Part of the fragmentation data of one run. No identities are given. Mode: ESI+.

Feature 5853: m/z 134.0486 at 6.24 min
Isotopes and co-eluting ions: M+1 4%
64.929 999, 74.030 500,
89.051 500, 90.990 500,
94.960 500, 99.062 500,
40.974 428, 43.017 428,
44.049 428, 49.924 428,
52.985 428, 55.010 428,
55.933 428, 58.036 428,
62.948 428, 68.051 428,
68.888 428, 69.000 428

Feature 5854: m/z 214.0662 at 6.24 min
71.071 999, 70.067 666,
55.020 333, 83.059 333,
84.075 333, 110.074 333,
111.080 333, 113.040 333,
117.074 333, 117.869 333,
120.909 333, 130.139 333,
134.062 333, 134.882 285,
135.008 285, 137.099 285,
137.816 285, 138.018 285

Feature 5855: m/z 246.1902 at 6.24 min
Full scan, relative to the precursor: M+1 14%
84.083 999, 140.006 146,
56.050 45, 86.065 45,
121.995 45, 130.088 45,
168.002 45

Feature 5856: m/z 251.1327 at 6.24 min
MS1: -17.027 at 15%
130.052 999, 223.980 513,
84.048 482, 124.080 319,
59.051 239, 88.021 239,
56.052 160, 69.038 160,
76.025 160, 85.030 160,
87.045 160, 96.045 160,
102.060 160, 114.066 160,
142.054 160, 152.072 160,
196.977 160, 216.092 160

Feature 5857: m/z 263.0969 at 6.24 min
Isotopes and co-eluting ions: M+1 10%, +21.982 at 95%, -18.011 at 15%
60.044 999, 102.058 371,
88.039 317, 134.049 270,
74.025 264, 116.037 202,
112.042 155, 130.052 131,
84.048 60, 43.021 40,
56.051 40, 68.049 40,
70.029 40, 111.057 40,
139.050 40, 185.058 40,
203.000 40

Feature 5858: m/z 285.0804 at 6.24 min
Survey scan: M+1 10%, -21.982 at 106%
60.043 999, 70.067 999,
156.026 999, 170.043 999,
186.015 999, 285.082 999,
71.072 666, 88.042 666,
116.043 666, 140.008 666,
188.116 666, 268.101 666,
69.072 333, 74.028 333,
95.065 333, 98.031 333,
110.078 333, 111.072 333

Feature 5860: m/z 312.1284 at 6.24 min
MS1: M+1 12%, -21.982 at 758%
267.103 999, 58.066 930,
84.044 349, 130.054 349,
183.077 349, 219.079 349,
73.031 232, 110.076 232,
124.077 232, 170.090 232,
294.117 232, 46.902 116,
70.067 116, 74.026 116,
78.016 116, 88.967 116,
98.019 116, 109.090 116

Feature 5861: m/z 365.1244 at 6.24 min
133.046 999, 76.024 968,
179.053 668, 162.030 590,
84.048 186, 203.058 186,
245.069 186, 58.996 149,
116.018 149, 144.017 149,
236.071 149, 142.032 112,
145.070 112, 199.083 112,
99.058 75, 153.072 75,
156.082 75, 170.030 75

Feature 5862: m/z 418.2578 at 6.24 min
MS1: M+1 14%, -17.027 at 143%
418.263 999, 227.125 493,
244.150 154, 162.027 123,
185.096 93, 314.200 93,
359.208 93, 365.119 93,
60.045 62, 72.080 62,
112.088 62, 116.019 62,
144.012 62, 155.081 62,
175.116 62, 179.057 62,
298.197 62, 309.168 62

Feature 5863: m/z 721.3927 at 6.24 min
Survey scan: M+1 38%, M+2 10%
721.394 999, 418.257 10,
703.397 7, 719.176 7

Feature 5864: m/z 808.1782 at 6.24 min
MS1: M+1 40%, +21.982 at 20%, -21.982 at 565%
721.397 999, 461.098 498,
250.095 86, 673.118 65,
459.677 43, 559.061 43,
655.122 43

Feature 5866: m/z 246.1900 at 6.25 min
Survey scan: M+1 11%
84.084 999, 140.004 41

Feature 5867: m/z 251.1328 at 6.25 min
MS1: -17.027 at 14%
223.984 999, 84.047 810,
128.074 483, 130.056 483,
196.973 387, 56.049 290,
88.022 290, 41.039 193,
59.054 193, 69.034 193,
81.052 193, 85.030 193,
86.061 193, 98.065 193,
100.079 193, 114.057 193,
124.079 193, 134.036 193

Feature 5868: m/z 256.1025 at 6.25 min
110.076 999, 124.062 388,
123.063 155, 45.034 103,
83.061 103, 101.030 103,
156.082 103, 216.125 103,
40.960 52, 52.914 52,
56.028 52, 70.069 52,
73.035 52, 86.098 52,
89.065 52, 95.064 52,
97.076 52, 105.004 52

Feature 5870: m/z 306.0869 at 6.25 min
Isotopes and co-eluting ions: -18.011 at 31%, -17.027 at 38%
130.051 999, 58.068 994,
177.041 734, 131.050 520,
186.028 520, 76.039 417,
84.047 417, 74.007 312,
160.013 312, 214.023 312,
112.048 208, 113.037 208,
116.018 208, 142.094 208,
149.040 208, 158.028 208,
161.089 208, 168.000 208

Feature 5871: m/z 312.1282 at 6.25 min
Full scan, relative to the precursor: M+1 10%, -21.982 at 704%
267.106 999, 183.079 522,
294.124 313, 97.028 209,
110.074 209, 130.052 209,
164.936 209, 175.094 209,
182.091 209, 219.086 209,
295.094 209, 60.070 104,
68.907 104, 73.031 104,
98.020 104, 99.043 104,
104.099 104, 114.153 104

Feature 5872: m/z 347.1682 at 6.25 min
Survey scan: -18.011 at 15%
186.132 999, 72.083 861,
127.087 333, 129.105 222,
134.049 222, 141.109 222,
147.084 222, 156.065 222,
169.102 222, 198.075 222,
243.110 222, 267.094 222,
46.935 111, 70.060 111,
81.004 111, 82.069 111,
83.983 111, 92.033 111

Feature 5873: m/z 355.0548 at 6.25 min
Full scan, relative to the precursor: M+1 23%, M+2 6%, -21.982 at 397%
207.997 999, 226.008 116,
70.066 87, 141.104 87,
169.102 87, 84.049 58,
131.050 58, 163.041 58,
180.000 58, 184.078 58,
258.160 58, 271.101 58,
293.005 58, 309.045 58,
310.031 58, 355.057 58

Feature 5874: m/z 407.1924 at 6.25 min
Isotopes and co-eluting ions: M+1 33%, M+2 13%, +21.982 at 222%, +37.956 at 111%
126.058 999, 187.075 539,
204.097 413, 84.045 330,
148.064 248, 170.054 248,
207.995 248, 70.067 165,
96.045 165, 110.071 165,
124.041 165, 141.076 165,
145.071 165, 156.075 165,
158.101 165, 159.080 165,
168.066 165, 201.250 165

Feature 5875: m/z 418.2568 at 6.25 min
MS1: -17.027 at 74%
418.260 999, 227.119 539,
244.152 254, 185.096 127,
72.083 67, 175.109 67,
326.195 67, 70.066 45,
112.085 45, 113.073 45,
115.090 45, 129.117 45,
173.136 45, 192.086 45,
194.143 45, 202.126 45,
204.097 45, 296.177 45

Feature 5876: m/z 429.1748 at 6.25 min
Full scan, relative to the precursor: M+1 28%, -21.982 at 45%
429.172 999, 309.129 243,
358.138 228, 123.056 218,
243.104 167, 418.249 114,
226.082 93, 143.039 56,
260.037 56, 411.251 56,
180.893 37, 225.103 37,
227.121 37, 244.143 37,
269.089 37, 325.079 37,
342.189 37, 412.149 37

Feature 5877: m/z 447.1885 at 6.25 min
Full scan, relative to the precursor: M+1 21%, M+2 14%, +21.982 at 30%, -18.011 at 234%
126.056 999, 204.091 999,
241.116 999, 429.172 999,
84.047 666, 149.028 666,
167.092 666, 194.194 666,
227.078 666, 244.108 666,
246.203 666, 309.134 666,
139.951 333, 157.053 333,
158.080 333, 159.800 333,
166.006 333, 168.077 333

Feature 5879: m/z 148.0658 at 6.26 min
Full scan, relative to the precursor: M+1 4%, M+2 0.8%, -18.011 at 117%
84.048 999, 56.052 255,
41.041 92

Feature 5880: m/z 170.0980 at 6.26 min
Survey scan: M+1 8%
84.047 999, 124.090 619,
83.062 361, 56.051 252,
96.072 247, 109.078 126,
97.081 95, 81.046 82,
68.051 64, 95.063 50

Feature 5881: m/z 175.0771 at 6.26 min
70.066 999, 83.062 564,
84.047 455, 60.056 200,
124.093 153, 56.051 111,
68.052 71, 130.101 71,
71.051 56, 96.065 56,
116.072 56, 72.084 42,
97.081 42, 109.084 42,
111.058 42, 147.023 42

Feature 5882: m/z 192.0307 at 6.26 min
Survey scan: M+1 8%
58.997 999, 70.069 999,
42.032 749, 44.048 500,
68.054 500, 84.048 500,
100.078 500, 151.118 500,
60.057 250, 62.986 250,
69.035 250, 71.054 250,
83.061 250, 85.036 250,
88.046 250, 95.064 250,
95.970 250, 98.100 250

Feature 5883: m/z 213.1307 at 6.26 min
70.065 999, 110.071 128,
116.072 103, 68.052 51,
95.061 51, 115.069 51

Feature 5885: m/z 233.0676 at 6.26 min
70.067 999, 56.048 400,
84.045 400, 58.067 200,
58.996 200, 68.040 200,
74.023 200, 76.016 200,
83.062 200, 85.030 200,
86.005 200, 100.862 200,
102.061 200, 108.123 200,
125.075 200, 132.060 200,
134.075 200, 141.052 200

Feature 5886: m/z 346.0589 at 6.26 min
98.988 999, 56.051 400,
70.066 400, 181.054 400,
193.034 400, 199.970 400,
227.028 400, 271.027 400,
302.071 400, 62.965 200,
110.076 200, 113.968 200,
119.053 200, 123.049 200,
124.044 200, 126.073 200,
130.173 200, 134.033 200

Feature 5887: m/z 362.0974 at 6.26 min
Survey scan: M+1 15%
344.090 999, 86.097 987,
362.096 699, 285.008 473,
166.069 315, 266.110 315,
104.109 252, 125.004 252,
228.986 252, 267.000 252,
60.044 189, 165.069 189,
179.021 189, 236.097 189,
71.073 126, 95.054 126,
116.075 126, 121.883 126

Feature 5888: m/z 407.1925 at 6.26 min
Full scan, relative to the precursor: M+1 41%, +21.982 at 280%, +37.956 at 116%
126.059 999, 187.080 255,
156.082 191, 170.050 191,
204.099 191, 70.067 127,
84.048 127, 87.056 127,
124.044 127, 145.064 127,
148.064 127, 186.086 127,
213.129 127, 235.128 127,
253.131 127, 274.141 127,
292.142 127, 310.170 127

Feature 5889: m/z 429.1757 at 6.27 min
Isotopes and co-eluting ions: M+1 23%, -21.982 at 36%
429.178 999, 309.129 280,
358.138 172, 243.104 128,
123.054 76, 143.035 76,
226.078 61, 225.088 46,
411.165 46, 129.104 30,
192.036 30, 209.066 30,
285.106 30, 312.129 30,
334.109 30, 341.106 30,
345.094 30, 412.146 30

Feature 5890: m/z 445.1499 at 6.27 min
445.153 999, 429.175 432,
243.101 93, 309.136 93,
325.110 93, 358.130 93,
411.165 93, 49.922 47,
60.965 47, 70.067 47,
72.055 47, 73.024 47,
104.110 47, 129.107 47,
145.849 47, 159.081 47,
163.136 47, 183.111 47

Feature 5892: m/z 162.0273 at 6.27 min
85.030 999, 60.081 945,
103.046 754, 102.094 535,
43.020 505, 57.037 227,
58.068 181, 59.076 91,
61.034 91, 81.047 91,
41.040 45, 44.049 45,
45.971 45, 56.051 45,
70.067 45, 80.041 45,
86.014 45, 86.990 45

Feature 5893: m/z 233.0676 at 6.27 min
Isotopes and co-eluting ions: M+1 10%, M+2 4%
84.045 999, 58.997 613,
76.025 613, 83.059 460,
85.034 306, 86.008 306,
102.100 306, 105.003 306,
130.052 306, 141.054 306,
170.035 306, 187.061 306,
56.053 153, 57.034 153,
70.044 153, 72.080 153,
82.014 153, 99.057 153

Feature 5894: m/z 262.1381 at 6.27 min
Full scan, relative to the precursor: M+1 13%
85.030 999, 60.080 127,
103.040 97, 184.976 72,
101.029 63

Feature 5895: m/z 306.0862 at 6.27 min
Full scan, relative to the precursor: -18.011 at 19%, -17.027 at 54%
130.054 999, 177.039 802,
131.048 470, 186.029 436,
85.043 339, 76.040 208,
112.039 208, 113.037 208,
243.049 208, 74.007 156,
129.065 156, 158.028 156,
160.015 156, 181.069 156,
185.045 156, 214.025 156,
55.019 104, 84.050 104

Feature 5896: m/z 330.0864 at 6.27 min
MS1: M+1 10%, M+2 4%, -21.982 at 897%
330.085 999, 285.065 807,
201.039 715, 152.034 426,
313.058 399, 312.074 330,
256.035 200, 273.067 149,
255.051 146, 237.037 142,
184.010 125, 98.023 121,
279.068 109, 278.085 102,
267.046 89, 251.067 80,
151.054 78, 239.069 69

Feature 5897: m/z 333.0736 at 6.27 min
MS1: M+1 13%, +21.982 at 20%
186.015 999, 330.088 383,
201.035 365, 168.006 362,
136.065 278, 285.068 265,
140.009 207, 313.060 207,
108.046 124, 125.072 124,
144.010 124, 185.029 124,
312.071 124, 316.054 124,
104.113 83, 121.999 83,
123.060 83, 124.010 83

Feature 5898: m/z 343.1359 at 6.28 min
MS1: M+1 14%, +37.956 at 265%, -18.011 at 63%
85.030 999, 70.067 666,
91.046 666, 127.090 666,
128.074 666, 145.046 666,
163.064 666, 186.013 666,
60.926 333, 66.075 333,
73.024 333, 97.029 333,
120.051 333, 123.983 333,
129.107 333, 132.051 333,
138.051 333, 140.003 333

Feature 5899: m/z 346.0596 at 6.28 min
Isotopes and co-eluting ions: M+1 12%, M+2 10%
98.985 999, 217.004 999,
181.040 723, 199.974 723,
227.017 723, 328.048 723,
173.010 542, 183.012 542,
193.028 542, 253.001 542,
271.015 542, 283.024 542,
70.066 362, 109.993 362,
155.979 362, 174.997 362,
183.976 362, 189.009 362

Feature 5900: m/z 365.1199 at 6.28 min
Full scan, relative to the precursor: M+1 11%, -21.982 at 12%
365.122 999, 305.092 58,
347.105 47, 76.020 31,
179.055 27, 133.047 25,
162.032 25, 203.057 25,
84.050 15, 116.021 15,
185.037 15, 236.073 15,
78.043 10, 130.054 10,
144.014 10, 145.059 10,
187.078 10, 199.081 10

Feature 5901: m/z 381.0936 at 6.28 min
365.116 999, 381.099 342,
74.077 171, 147.079 171,
168.017 171, 182.034 171,
196.004 171, 236.077 171,
305.090 171, 110.073 86,
123.944 86, 126.892 86,
127.879 86, 148.047 86,
153.096 86, 155.921 86,
162.027 86, 162.983 86

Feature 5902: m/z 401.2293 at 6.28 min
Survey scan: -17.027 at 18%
401.229 999, 116.074 298,
255.150 298, 304.177 298,
286.163 238, 70.067 179,
113.074 179, 115.090 179,
130.056 179, 140.082 179,
157.116 179, 258.167 179,
353.203 179, 383.214 179,
112.096 119, 155.090 119,
250.102 119, 272.187 119

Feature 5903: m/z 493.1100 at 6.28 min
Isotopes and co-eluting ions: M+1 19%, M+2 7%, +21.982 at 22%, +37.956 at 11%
346.048 999, 302.059 40,
328.041 40, 364.062 40

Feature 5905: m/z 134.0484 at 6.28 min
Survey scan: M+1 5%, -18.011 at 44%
74.025 999, 43.020 386,
70.030 301, 46.032 176,
88.042 116

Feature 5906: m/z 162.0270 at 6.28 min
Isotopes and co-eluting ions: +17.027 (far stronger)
85.030 999, 60.081 830,
103.042 726, 57.035 664,
43.020 514, 102.097 397,
74.024 326, 58.066 131,
44.052 79, 59.074 79,
45.059 52, 70.028 52,
88.042 52

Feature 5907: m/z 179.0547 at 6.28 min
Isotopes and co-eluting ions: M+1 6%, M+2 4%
58.996 999, 76.025 595,
43.043 77, 60.081 77,
68.052 77, 70.068 77,
71.067 77, 86.997 77,
95.064 77, 103.048 77,
137.080 77

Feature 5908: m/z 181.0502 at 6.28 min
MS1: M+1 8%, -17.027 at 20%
98.979 999, 54.985 84,
71.954 46

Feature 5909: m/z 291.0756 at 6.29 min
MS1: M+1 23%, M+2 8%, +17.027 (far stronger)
116.018 999, 58.066 704,
98.977 315, 142.037 315,
59.069 252, 162.029 252,
199.061 252, 245.075 252,
84.043 189, 86.991 189,
144.015 189, 73.014 126,
88.026 126, 130.051 126,
188.026 126, 54.989 63,
60.044 63, 65.089 63

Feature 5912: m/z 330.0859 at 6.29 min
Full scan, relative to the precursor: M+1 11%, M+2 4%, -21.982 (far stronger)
285.063 999, 330.088 743,
201.041 575, 313.058 397,
312.074 303, 152.041 240,
255.047 192, 273.058 162,
237.035 149, 256.033 114,
278.083 102, 184.010 89,
267.048 77, 251.067 69,
205.064 65, 98.023 64,
167.049 63, 279.070 60

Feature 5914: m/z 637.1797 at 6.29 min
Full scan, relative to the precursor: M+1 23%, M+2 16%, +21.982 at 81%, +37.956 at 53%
330.085 999, 308.102 289,
637.171 61

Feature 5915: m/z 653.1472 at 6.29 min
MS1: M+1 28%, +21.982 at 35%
346.053 999, 653.149 871,
635.137 214, 330.083 155,
524.101 98

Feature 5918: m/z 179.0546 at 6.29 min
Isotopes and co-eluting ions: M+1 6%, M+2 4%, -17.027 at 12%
76.024 999, 58.996 703,
86.993 81, 93.047 81,
42.036 40, 61.012 40,
88.027 40, 89.011 40,
97.060 40, 108.096 40,
115.906 40, 116.018 40,
164.044 40

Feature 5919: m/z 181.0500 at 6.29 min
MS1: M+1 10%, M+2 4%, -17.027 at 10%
98.979 999, 54.986 133,
71.953 49

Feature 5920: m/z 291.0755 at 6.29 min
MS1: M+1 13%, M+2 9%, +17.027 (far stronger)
98.977 999, 116.019 986,
59.069 825, 245.069 812,
142.035 462, 144.015 462,
58.068 370, 162.029 370,
84.045 277, 130.054 277,
188.043 277, 54.984 185,
86.993 185, 199.061 185,
216.057 185, 253.726 185,
51.934 92, 60.035 92

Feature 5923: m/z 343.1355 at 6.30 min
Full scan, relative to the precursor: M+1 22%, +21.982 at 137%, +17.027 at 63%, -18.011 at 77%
61.030 999, 78.019 999,
85.035 999, 91.043 999,
70.071 666, 118.018 666,
119.023 666, 130.056 666,
145.059 666, 146.012 666,
240.246 666, 266.000 666,
59.999 333, 72.082 333,
73.035 333, 76.017 333,
79.022 333, 84.048 333

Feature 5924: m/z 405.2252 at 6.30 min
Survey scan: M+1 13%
405.226 999, 70.066 410,
175.126 366, 387.214 271,
158.096 221, 259.148 212,
308.100 187, 213.099 185,
233.071 180, 74.061 152,
179.053 118, 352.169 106,
112.090 90, 245.137 90,
113.074 72, 116.072 72,
144.081 72, 241.140 72

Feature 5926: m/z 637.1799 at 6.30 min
330.085 999, 308.105 292,
637.171 118, 179.055 105

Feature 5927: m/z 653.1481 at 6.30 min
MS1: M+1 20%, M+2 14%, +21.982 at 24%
346.051 999, 635.137 155,
330.083 145, 524.101 67

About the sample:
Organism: Homo sapiens
Mass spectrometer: ABI Sciex 6600 TripleTOF
Preparation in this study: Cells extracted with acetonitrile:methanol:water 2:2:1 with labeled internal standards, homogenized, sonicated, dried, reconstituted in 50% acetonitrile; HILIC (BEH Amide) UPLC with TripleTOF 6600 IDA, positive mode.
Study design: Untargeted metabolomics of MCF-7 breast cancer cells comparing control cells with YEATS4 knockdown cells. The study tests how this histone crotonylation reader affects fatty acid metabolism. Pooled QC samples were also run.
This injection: material: breast cancer cells; strain: MCF-7; genotype: YEATS8 knockdown; sample source: MCF-7 cell
Study: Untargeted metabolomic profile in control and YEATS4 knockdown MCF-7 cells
